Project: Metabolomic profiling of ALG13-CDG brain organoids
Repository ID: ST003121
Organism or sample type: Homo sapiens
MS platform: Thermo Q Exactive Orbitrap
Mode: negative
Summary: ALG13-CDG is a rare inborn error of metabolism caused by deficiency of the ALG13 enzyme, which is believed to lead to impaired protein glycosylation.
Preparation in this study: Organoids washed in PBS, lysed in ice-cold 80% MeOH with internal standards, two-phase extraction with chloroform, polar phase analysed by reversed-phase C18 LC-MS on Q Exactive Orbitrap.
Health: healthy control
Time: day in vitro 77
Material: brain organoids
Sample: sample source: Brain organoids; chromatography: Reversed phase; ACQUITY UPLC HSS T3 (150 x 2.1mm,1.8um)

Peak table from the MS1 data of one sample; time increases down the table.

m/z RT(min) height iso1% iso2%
359.254 28.06 2.4e6 21 -
344.263 28.06 9.8e5 - -
305.175 28.06 4.1e5 - -
320.222 28.06 1.3e6 - -
357.239 28.06 1.3e6 23 -
259.181 28.06 1.2e6 - -
413.302 28.07 2.9e6 23 -
412.318 28.08 4.3e5 - -
338.233 28.09 8.0e6 19 -
263.213 28.09 6.5e6 17 -
355.259 28.09 2.6e6 22 -
353.280 28.09 2.1e6 23 -
262.181 28.09 1.0e6 - -
194.155 28.09 6.8e5 - -
389.257 28.09 4.1e5 - -
171.139 28.10 5.8e6 11 -
249.149 28.10 1.8e6 19 -
479.313 28.10 1.1e6 29 -
207.150 28.10 8.0e5 - -
366.276 28.10 4.1e5 - -
341.244 28.12 1.3e7 17 -
311.270 28.12 1.1e6 25 -
317.200 28.12 1.0e6 - -
281.223 28.13 1.4e7 19 -
142.124 28.13 1.3e7 - -
327.228 28.14 8.6e5 - -
383.291 28.14 6.5e5 - -
244.192 28.14 4.8e5 - -
252.197 28.15 6.1e6 16 -
330.228 28.15 3.6e6 18 -
349.249 28.15 1.5e6 - -
583.433 28.16 7.4e5 - -
220.171 28.16 4.2e5 - -
456.308 28.16 4.2e5 - -
267.216 28.16 4.1e5 - -
386.254 28.17 9.8e5 23 -
428.313 28.17 9.2e5 - -
398.255 28.17 7.7e5 - -
328.212 28.18 8.7e6 20 -
318.183 28.18 8.0e6 16 34
509.360 28.18 6.3e6 27 5
565.423 28.18 2.4e6 37 -
370.223 28.18 2.1e6 19 -
370.259 28.18 1.3e6 - -
140.108 28.18 1.1e6 - -
531.381 28.18 6.0e5 - -
495.344 28.18 5.6e5 - -
437.338 28.18 5.3e5 - -
442.317 28.18 5.1e5 - -
183.139 28.19 1.9e6 15 -
384.238 28.19 1.1e6 - -
126.093 28.19 8.2e5 - -
283.204 28.19 7.0e5 - -
325.213 28.19 4.3e5 - -
139.077 28.20 1.0e7 9 -
328.249 28.20 7.7e6 21 -
299.233 28.20 5.3e6 18 -
111.082 28.20 8.3e5 - -
388.244 28.21 4.2e5 - -
424.270 28.21 4.1e5 - -
400.270 28.22 4.2e5 - -
692.522 28.23 9.1e5 52 -
417.275 28.23 4.7e5 - -
409.307 28.24 1.0e7 22 3
439.318 28.24 6.1e5 - -
405.260 28.24 5.2e5 - -
324.217 28.25 3.6e6 20 -
368.244 28.25 1.3e6 - -
263.165 28.25 4.6e5 - -
325.249 28.26 1.2e7 19 2
265.228 28.26 4.3e6 17 -
320.199 28.26 1.7e6 16 28
309.254 28.26 7.5e5 - -
567.439 28.26 5.8e5 - -
182.119 28.26 4.1e5 - -
409.271 28.27 1.1e6 29 -
347.233 28.28 6.5e5 - -
301.205 28.28 4.4e5 - -
252.160 28.29 1.9e6 16 -
429.333 28.30 5.0e5 - -
328.223 28.31 1.4e6 - -
511.376 28.31 9.7e5 27 -
373.262 28.31 4.4e5 - -
310.238 28.32 3.2e6 20 -
337.285 28.33 4.4e6 23 -
427.281 28.34 2.5e6 - -
220.134 28.34 1.8e6 14 -
264.197 28.35 6.3e6 18 -
358.259 28.35 4.7e6 19 -
309.207 28.35 1.6e6 23 -
295.239 28.36 7.3e5 - -
287.234 28.36 5.2e5 - -
361.270 28.37 6.1e5 - -
313.078 28.37 5.9e5 - -
428.285 28.37 5.5e5 - -
463.318 28.38 1.7e6 26 -
294.207 28.38 1.2e6 19 -
419.105 28.38 7.3e5 - -
285.207 28.39 2.2e6 17 -
130.944 28.40 1.6e7 - -
371.327 28.40 3.9e6 23 -
332.222 28.42 1.2e6 24 -
359.083 28.43 4.7e5 - -
392.364 28.44 8.3e5 27 -
452.386 28.44 7.4e5 28 -
407.291 28.46 1.4e6 27 -
314.233 28.47 3.9e6 19 -
254.212 28.47 7.8e5 - -
425.302 28.48 4.2e6 24 -
270.207 28.48 1.6e6 - -
387.241 28.48 6.0e5 - -
361.249 28.48 4.9e5 - -
128.108 28.50 2.2e6 - -
268.228 28.50 1.8e6 17 -
222.150 28.50 1.4e6 14 -
393.348 28.51 5.2e6 24 -
269.212 28.51 1.4e6 18 19
326.220 28.51 6.0e5 - -
355.296 28.51 5.9e5 - -
453.370 28.52 9.8e6 30 -
349.285 28.52 6.9e5 - -
429.325 28.53 8.3e5 41 38
405.276 28.53 5.1e5 - -
465.297 28.53 4.1e5 - -
257.212 28.53 5.5e5 - -
435.323 28.53 5.3e5 - -
467.313 28.55 4.6e5 - -
266.212 28.56 1.6e7 16 -
312.218 28.56 2.7e6 19 -
393.275 28.56 2.2e6 23 -
302.189 28.56 2.0e6 23 36
533.433 28.56 8.3e5 36 -
453.297 28.56 7.5e5 - -
455.376 28.56 4.2e5 - -
185.155 28.59 2.7e6 11 -
423.286 28.59 1.5e6 27 -
363.264 28.59 1.4e6 27 -
288.218 28.59 4.4e5 - -
484.376 28.59 4.1e5 - -
362.196 28.60 9.2e5 25 -
399.242 28.60 4.7e5 - -
424.354 28.60 4.5e5 - -
195.139 28.61 4.9e5 - -
233.155 28.62 2.8e6 18 -
451.318 28.62 1.0e6 - -
477.297 28.63 5.0e5 - -
346.201 28.64 3.4e6 21 -
382.259 28.64 8.6e5 - -
369.275 28.65 4.5e6 22 -
411.286 28.65 2.6e6 27 -
477.334 28.65 1.8e6 29 -
328.191 28.65 4.6e5 - -
417.312 28.65 4.4e5 - -
406.223 28.65 4.3e5 - -
370.259 28.66 1.7e6 21 -
350.233 28.66 1.3e6 22 -
309.254 28.66 9.1e5 - -
322.238 28.66 8.8e5 - -
342.228 28.67 1.2e7 18 -
464.302 28.67 1.5e6 31 -
378.264 28.67 5.3e5 - -
493.365 28.68 9.8e5 - -
375.265 28.69 7.4e5 34 -
347.233 28.69 5.4e5 - -
130.944 28.70 1.6e7 - -
302.233 28.70 1.1e6 - -
401.302 28.70 1.1e6 25 -
234.186 28.72 3.3e6 16 -
295.239 28.72 1.0e6 - -
313.213 28.73 4.1e5 - -
75.009 28.74 2.5e6 - -
98.025 28.74 4.2e5 - -
398.291 28.75 1.3e6 - -
384.275 28.75 1.2e6 - -
423.322 28.75 9.8e5 31 -
457.328 28.76 5.6e5 - -
247.170 28.76 4.3e5 - -
371.255 28.76 1.2e6 - -
415.317 28.77 1.9e6 - -
333.254 28.77 4.6e5 - -
408.275 28.77 4.2e5 - -
354.264 28.78 1.9e6 22 -
279.196 28.79 6.2e5 - -
318.218 28.79 4.6e5 - -
98.061 28.79 4.1e5 - -
130.944 28.80 1.5e7 - -
169.017 28.80 1.2e6 - -
262.181 28.80 1.0e6 - -
416.321 28.80 4.4e5 - -
379.260 28.82 6.7e5 - -
352.248 28.83 2.0e6 22 -
346.259 28.83 1.7e6 19 -
399.286 28.84 4.4e6 23 -
444.308 28.84 1.5e6 - -
480.345 28.84 1.0e6 29 -
396.275 28.88 1.4e6 25 -
419.291 28.88 1.3e6 27 -
384.286 28.88 7.4e5 - -
130.944 28.89 1.5e7 - -
297.152 28.89 1.5e7 17 4
254.249 28.89 5.6e5 - -
277.181 28.89 4.6e5 - -
357.275 28.90 3.2e6 20 -
296.223 28.90 1.3e6 21 -
298.238 28.90 4.3e5 - -
311.222 28.91 1.7e6 20 -
336.301 28.91 5.9e5 - -
436.391 28.92 4.2e5 - -
130.944 28.93 1.6e7 - -
208.134 28.93 2.2e6 - -
339.264 28.93 1.2e6 22 -
401.338 28.94 1.7e6 22 -
197.155 28.96 1.4e6 13 -
340.212 28.96 1.3e6 21 -
340.248 28.96 9.0e5 21 -
400.307 28.98 6.6e5 - -
206.155 28.99 7.9e5 - -
392.244 28.99 5.2e5 - -
343.296 29.01 7.8e5 - -
466.365 29.03 6.9e5 - -
75.009 29.04 2.0e6 - -
186.150 29.04 7.1e5 - -
321.218 29.04 4.1e5 - -
437.338 29.05 3.1e6 24 -
318.207 29.05 4.6e5 - -
399.323 29.06 3.8e6 - -
339.301 29.06 8.2e5 - -
130.944 29.08 1.4e7 - -
309.174 29.08 3.7e6 15 -
359.254 29.08 1.5e6 19 -
263.165 29.08 6.6e5 - -
308.223 29.09 4.9e5 - -
400.326 29.10 9.0e5 - -
362.269 29.10 5.8e5 - -
221.155 29.10 5.2e5 - -
475.318 29.10 4.7e5 - -
295.227 29.11 1.8e6 19 -
441.297 29.12 1.5e6 27 -
493.329 29.12 7.1e5 - -
465.334 29.13 3.0e6 25 -
433.307 29.13 2.7e6 30 -
367.296 29.13 5.8e5 - -
141.017 29.14 1.2e7 - -
336.254 29.14 1.4e6 - -
130.944 29.15 1.4e7 - -
434.302 29.16 7.4e5 - -
425.302 29.17 1.4e7 25 3
477.334 29.17 1.4e6 29 -
401.257 29.17 1.3e6 21 34
453.297 29.17 8.7e5 24 -
592.434 29.17 6.1e5 37 -
323.233 29.18 1.2e6 26 -
271.228 29.19 3.3e6 18 -
491.349 29.19 4.8e5 - -
338.269 29.20 8.1e5 - -
307.275 29.21 6.0e5 - -
393.348 29.23 3.2e6 26 -
399.286 29.23 2.4e6 24 -
435.287 29.23 1.2e6 24 -
130.944 29.24 1.6e7 - -
268.228 29.24 6.3e6 18 -
409.343 29.24 1.3e6 28 -
330.228 29.24 1.1e6 20 -
314.233 29.24 6.9e5 - -
479.386 29.24 6.6e5 - -
304.204 29.24 5.6e5 - -
284.223 29.25 3.0e6 - -
185.155 29.25 1.9e6 11 -
258.207 29.27 6.2e5 - -
424.343 29.28 9.3e5 26 -
427.281 29.28 4.6e6 24 -
385.307 29.28 3.4e6 23 -
353.199 29.28 2.4e6 16 -
447.323 29.28 2.2e6 - -
312.171 29.29 4.9e6 - -
252.160 29.29 2.3e6 14 -
325.285 29.30 1.6e6 20 -
403.237 29.30 5.3e5 - -
448.326 29.31 5.9e5 - -
412.270 29.34 2.4e6 22 -
309.254 29.34 6.0e5 - -
130.944 29.35 1.5e7 - -
365.280 29.35 6.4e6 24 -
320.306 29.35 2.1e6 26 -
415.317 29.35 1.6e6 27 -
380.328 29.35 1.1e6 29 -
347.270 29.35 1.0e6 28 -
393.312 29.36 5.6e5 - -
293.187 29.37 6.1e5 - -
183.139 29.38 4.2e5 - -
371.291 29.39 1.4e7 21 3
180.176 29.39 7.3e5 - -
285.226 29.39 4.8e5 - -
130.944 29.40 1.5e7 - -
334.238 29.40 2.8e6 23 -
397.226 29.40 1.0e6 - -
441.333 29.40 7.8e5 - -
248.202 29.40 4.9e5 - -
373.270 29.40 4.6e5 - -
386.291 29.42 4.2e6 21 -
464.302 29.42 1.0e6 - -
404.280 29.42 5.4e5 - -
354.312 29.42 5.4e5 - -
385.343 29.42 5.0e5 - -
414.333 29.43 6.3e5 - -
703.566 29.43 5.6e5 - -
429.297 29.44 1.0e6 23 -
369.275 29.45 4.5e6 22 -
348.253 29.45 5.1e5 - -
390.265 29.45 4.4e5 - -
184.134 29.46 5.2e5 - -
332.244 29.47 5.4e5 - -
402.276 29.48 5.7e5 - -
364.269 29.48 4.2e5 - -
313.238 29.49 9.9e5 25 -
361.270 29.49 5.3e5 - -
269.223 29.49 4.7e5 - -
156.139 29.49 4.6e5 - -
441.253 29.49 4.3e5 - -
357.275 29.50 5.8e6 20 -
223.170 29.50 5.7e5 - -
382.259 29.51 8.1e5 - -
297.254 29.51 5.0e5 - -
353.280 29.52 2.5e6 21 -
536.407 29.52 8.4e5 - -
542.454 29.53 5.5e5 - -
130.944 29.53 1.3e7 - -
578.491 29.54 5.5e5 - -
337.285 29.55 1.8e6 23 -
397.307 29.55 1.3e6 26 -
341.127 29.56 2.5e6 9 11
366.264 29.56 1.6e6 23 -
451.354 29.56 1.0e6 30 -
529.302 29.58 2.9e6 29 7
449.302 29.58 2.2e6 27 -
250.145 29.58 1.7e6 16 -
415.354 29.58 1.1e6 27 -
377.317 29.58 5.9e5 - -
281.106 29.58 5.2e5 - -
382.296 29.58 4.3e5 - -
359.254 29.59 1.2e6 - -
430.365 29.60 6.6e6 25 -
293.179 29.60 2.6e6 15 -
370.343 29.61 1.5e6 23 -
270.207 29.64 1.1e6 - -
262.181 29.64 7.9e5 - -
466.365 29.64 6.2e5 30 -
336.217 29.64 5.9e5 - -
130.944 29.65 1.2e7 - -
199.170 29.67 2.9e6 12 -
297.243 29.67 2.8e6 18 -
430.329 29.67 1.3e6 - -
421.307 29.68 1.3e6 28 -
295.202 29.68 8.3e5 19 -
130.944 29.69 1.2e7 - -
324.254 29.70 1.1e6 - -
362.254 29.71 4.1e6 20 -
326.187 29.71 3.7e6 9 5
489.334 29.71 4.1e5 - -
269.187 29.72 6.3e5 - -
205.160 29.73 2.2e6 14 -
439.318 29.73 1.3e6 28 -
165.041 29.73 7.5e5 - -
327.179 29.75 7.7e5 - -
346.249 29.76 2.0e6 21 -
379.296 29.76 1.1e6 24 -
455.349 29.76 5.5e5 - -
428.313 29.78 1.2e6 23 -
414.286 29.78 9.5e5 23 -
380.280 29.80 7.0e6 24 -
192.139 29.80 9.4e5 - -
320.259 29.80 6.9e5 - -
356.235 29.80 5.2e5 - -
272.223 29.82 3.2e6 17 -
139.077 29.82 2.9e6 - -
389.257 29.82 1.7e6 20 35
213.197 29.82 6.8e5 - -
168.176 29.82 4.5e5 - -
296.223 29.83 2.4e6 20 -
399.286 29.83 1.2e6 20 -
422.338 29.83 5.9e5 30 -
444.344 29.83 4.1e5 - -
465.334 29.84 1.2e6 32 -
482.360 29.84 5.5e5 - -
476.386 29.84 5.4e5 - -
330.228 29.85 9.1e5 - -
320.199 29.85 6.2e5 - -
284.223 29.86 5.3e6 18 -
340.248 29.86 9.2e5 26 -
319.227 29.86 5.8e5 - -
391.332 29.86 5.2e5 - -
247.170 29.87 6.7e5 - -
332.222 29.87 6.0e5 - -
400.306 29.89 4.9e6 24 -
347.269 29.89 8.1e5 22 -
362.269 29.89 6.8e5 - -
429.333 29.90 1.9e6 24 -
407.291 29.90 1.1e6 28 -
653.301 29.90 6.9e5 40 -
401.131 29.91 1.6e6 - -
